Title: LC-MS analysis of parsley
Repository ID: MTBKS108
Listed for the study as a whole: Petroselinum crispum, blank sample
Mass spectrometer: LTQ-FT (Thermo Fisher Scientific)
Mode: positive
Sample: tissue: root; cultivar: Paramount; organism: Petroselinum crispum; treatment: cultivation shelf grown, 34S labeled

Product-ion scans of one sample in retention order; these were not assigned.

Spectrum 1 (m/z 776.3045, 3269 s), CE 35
431.1801,0.03;575.3435,0.05;593.4387,0.08;610.6286,0.04;611.4642,0.22;629.3759,0.15;646.3517,0.03;647.4088,0.04;665.4843,0.03;722.5435,0.08;739.1649,0.03;740.3825,0.57;757.5479,0.28;758.3889,1.00

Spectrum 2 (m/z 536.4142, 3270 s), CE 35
356.4121,0.18;374.4280,1.00;482.5427,0.07;500.4911,0.11;518.4672,0.13

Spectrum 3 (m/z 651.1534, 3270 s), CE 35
271.1202,1.00;433.1485,0.06;475.1704,0.03;519.2067,0.62;565.1697,0.04

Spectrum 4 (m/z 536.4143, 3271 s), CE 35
356.4398,0.17;374.4141,1.00;416.4280,0.03;440.5193,0.04;482.4704,0.06;500.4533,0.13;518.4821,0.13

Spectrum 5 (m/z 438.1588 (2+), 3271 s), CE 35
310.2182,0.17;322.0492,0.06;363.8845,0.25;364.7437,1.00;372.7816,0.07;373.7876,0.25;400.7628,0.10;419.2794,0.06;566.2911,0.08;568.3299,0.04;594.3053,0.06;599.4146,0.04;723.2460,0.04

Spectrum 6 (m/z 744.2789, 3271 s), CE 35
417.2595,0.04;546.3782,0.04;579.4503,0.05;596.2200,0.04;597.3493,0.14;614.2554,0.04;707.8073,0.05;708.4251,0.23;726.2832,1.00

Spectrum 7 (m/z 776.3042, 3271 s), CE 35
575.4177,0.04;593.4949,0.03;611.4167,0.20;628.3679,0.05;629.4233,0.14;646.2429,0.04;647.3432,0.04;665.3646,0.03;722.4568,0.06;739.8644,0.17;740.5535,0.40;757.4524,0.19;758.4493,1.00

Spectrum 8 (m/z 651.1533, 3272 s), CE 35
271.1061,1.00;403.1951,0.04;433.1972,0.06;475.2979,0.04;519.1790,0.63;565.1378,0.06

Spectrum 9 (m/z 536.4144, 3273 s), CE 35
356.4209,0.18;374.4324,1.00;416.4835,0.03;482.4417,0.06;500.4745,0.12;518.4611,0.14

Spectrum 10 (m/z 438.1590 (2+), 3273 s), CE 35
310.0767,0.17;363.8344,0.21;364.7709,1.00;372.8708,0.05;373.7342,0.18;394.2748,0.03;400.9809,0.08;419.3450,0.04;429.5130,0.08;566.2390,0.07;568.4155,0.03;594.3314,0.05;599.4156,0.04;723.2756,0.06

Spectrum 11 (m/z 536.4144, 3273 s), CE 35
356.4198,0.16;374.4441,1.00;375.4276,0.38;440.3846,0.04;482.5013,0.05;483.5635,0.04;500.4864,0.12;501.5092,0.05;518.4874,0.13;519.4518,0.07

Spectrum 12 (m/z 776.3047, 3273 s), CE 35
431.3416,0.03;593.2849,0.07;611.3441,0.16;628.5555,0.04;629.4279,0.10;647.3644,0.07;722.2675,0.05;739.2026,0.03;740.3271,0.41;758.2209,1.00

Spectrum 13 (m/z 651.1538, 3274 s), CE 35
271.0704,1.00;403.2329,0.04;433.1664,0.06;475.2141,0.04;519.2364,0.68;565.1985,0.04;633.4464,0.03

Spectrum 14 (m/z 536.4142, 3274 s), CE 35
356.4420,0.16;374.4268,1.00;482.4724,0.05;500.5582,0.12;518.5093,0.14

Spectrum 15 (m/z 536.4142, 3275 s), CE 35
356.4214,0.14;374.4326,1.00;375.4491,0.31;440.5078,0.03;482.4628,0.05;500.4905,0.11;501.5035,0.05;518.5054,0.15;519.5353,0.05

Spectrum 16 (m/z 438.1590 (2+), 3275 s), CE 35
310.0849,0.16;322.2267,0.03;363.8423,0.22;364.7706,1.00;372.8440,0.06;373.7090,0.19;400.7591,0.08;419.2301,0.04;429.0107,0.06;566.2525,0.09;594.3472,0.07;599.3502,0.05

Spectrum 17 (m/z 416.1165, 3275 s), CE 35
163.9765,0.05;192.0306,0.05;207.1122,0.17;210.0529,0.16;242.9255,0.26;267.2103,0.08;284.1529,0.04;330.2049,0.06;370.0449,0.34;380.1424,0.11;398.1162,1.00

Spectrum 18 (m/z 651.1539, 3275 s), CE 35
271.0916,1.00;433.1514,0.06;519.1633,0.65;565.2075,0.04

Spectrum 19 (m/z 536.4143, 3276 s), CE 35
356.4393,0.19;374.4479,1.00;440.4662,0.03;482.5643,0.07;500.5356,0.13;518.4703,0.14

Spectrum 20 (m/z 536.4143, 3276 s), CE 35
374.4522,1.00;375.4260,0.36;440.4362,0.03;482.4703,0.05;500.4914,0.11;501.5579,0.05;518.4944,0.12;519.4809,0.06

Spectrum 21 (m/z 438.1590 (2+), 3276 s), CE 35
310.2336,0.18;322.1974,0.05;363.8105,0.20;364.7453,1.00;372.9574,0.07;373.6841,0.17;400.6803,0.10;419.3746,0.03;428.9801,0.06;566.2825,0.07;568.3880,0.03;594.2073,0.06

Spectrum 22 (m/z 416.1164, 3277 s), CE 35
164.0229,0.04;192.1177,0.04;207.1207,0.18;210.0760,0.15;243.0063,0.26;267.1244,0.09;284.1539,0.03;330.1552,0.08;370.1165,0.33;380.1039,0.13;398.1427,1.00

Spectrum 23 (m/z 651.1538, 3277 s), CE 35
271.1307,1.00;433.2161,0.07;475.1971,0.04;519.1727,0.65;565.2629,0.04

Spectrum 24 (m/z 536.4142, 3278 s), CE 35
374.4183,1.00;440.4536,0.04;482.5411,0.05;500.4481,0.12;518.4919,0.13

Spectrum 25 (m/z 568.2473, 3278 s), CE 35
388.3312,1.00;550.4489,0.04

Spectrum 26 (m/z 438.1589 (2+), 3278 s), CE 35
310.1541,0.16;363.8212,0.22;364.7491,1.00;372.7767,0.05;373.7165,0.23;400.6294,0.11;419.3286,0.05;429.1516,0.07;566.2444,0.07;594.2617,0.08;723.3033,0.05;746.3860,0.04

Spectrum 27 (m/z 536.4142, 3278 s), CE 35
356.4094,0.17;374.4353,1.00;375.4268,0.42;440.5049,0.04;482.4703,0.07;500.4856,0.13;501.4730,0.05;518.6012,0.14;519.4789,0.07

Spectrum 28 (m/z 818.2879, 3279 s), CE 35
566.4245,0.04;596.3182,0.09;614.3982,0.15;653.4721,0.07;654.4385,0.07;670.6042,0.08;671.3566,0.67;672.3530,0.04;688.5485,0.12;689.4208,1.00;725.4353,0.07;743.4335,0.07;799.6216,0.13;800.4216,0.91

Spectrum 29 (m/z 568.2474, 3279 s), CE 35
388.3392,1.00

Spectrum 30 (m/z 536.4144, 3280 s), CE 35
356.4136,0.18;374.4097,1.00;482.4808,0.06;500.5340,0.12;518.4848,0.14
